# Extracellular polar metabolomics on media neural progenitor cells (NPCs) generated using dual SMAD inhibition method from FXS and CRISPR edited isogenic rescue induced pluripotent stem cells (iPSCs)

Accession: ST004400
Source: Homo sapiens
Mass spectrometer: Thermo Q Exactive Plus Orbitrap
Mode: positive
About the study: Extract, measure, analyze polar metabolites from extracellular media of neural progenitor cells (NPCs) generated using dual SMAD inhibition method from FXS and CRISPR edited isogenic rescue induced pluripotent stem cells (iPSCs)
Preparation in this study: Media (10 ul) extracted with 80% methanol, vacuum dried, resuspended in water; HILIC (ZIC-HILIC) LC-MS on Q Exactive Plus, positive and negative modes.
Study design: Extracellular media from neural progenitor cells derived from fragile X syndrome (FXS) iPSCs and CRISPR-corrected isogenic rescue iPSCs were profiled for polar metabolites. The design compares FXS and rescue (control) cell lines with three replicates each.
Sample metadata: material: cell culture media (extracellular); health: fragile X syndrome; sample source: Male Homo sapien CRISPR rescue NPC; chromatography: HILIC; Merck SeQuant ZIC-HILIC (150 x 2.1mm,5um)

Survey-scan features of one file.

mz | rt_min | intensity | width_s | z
147.113 | 3.60 | 1.5e6 | 14 | -
72.081 | 3.60 | 8.5e5 | 29 | -
121.040 | 3.60 | 8.4e5 | 20 | -
139.050 | 3.60 | 5.7e5 | 10 | -
74.097 | 3.63 | 2.9e6 | 33 | -
157.170 | 3.63 | 6.5e5 | 29 | -
146.027 | 3.68 | 6.9e5 | 19 | -
170.081 | 3.72 | 1.8e8 | 14 | 1
152.070 | 3.72 | 3.0e7 | 14 | 1
134.060 | 3.72 | 5.7e6 | 10 | 1
127.123 | 3.72 | 2.8e6 | 102 | 1
153.074 | 3.72 | 2.5e6 | 14 | 1
124.076 | 3.72 | 1.2e6 | 14 | 1
168.069 | 3.75 | 2.3e6 | 171 | -
206.025 | 3.75 | 1.1e6 | 139 | -
171.078 | 3.75 | 6.8e5 | 16 | -
170.075 | 3.77 | 8.0e5 | 11 | -
125.071 | 3.82 | 2.4e6 | 16 | -
127.087 | 3.82 | 9.5e5 | 13 | -
73.077 | 3.82 | 7.7e5 | 118 | -
102.128 | 3.82 | 6.2e5 | 40 | -
83.061 | 3.82 | 5.2e5 | 179 | -
150.055 | 3.84 | 3.6e6 | 14 | 1
168.065 | 3.84 | 2.9e6 | 16 | 1
88.076 | 4.03 | 5.4e6 | 32 | -
150.112 | 4.03 | 1.8e6 | 23 | 1
126.055 | 4.06 | 2.0e6 | 72 | 1
147.113 | 4.06 | 1.7e6 | 59 | -
104.071 | 4.06 | 1.3e6 | 16 | -
124.087 | 4.20 | 4.3e6 | 93 | -
222.116 | 4.25 | 5.6e6 | 20 | 1
125.071 | 4.25 | 2.7e6 | 56 | -
244.097 | 4.25 | 7.7e5 | 20 | 1
159.149 | 4.27 | 9.4e5 | 16 | 1
112.051 | 4.30 | 6.1e5 | 20 | -
104.107 | 4.35 | 1.7e6 | 133 | -
137.065 | 4.37 | 5.8e5 | 179 | -
220.118 | 4.44 | 2.0e7 | 20 | 1
202.107 | 4.44 | 1.5e6 | 29 | 1
104.071 | 4.44 | 1.4e6 | 37 | -
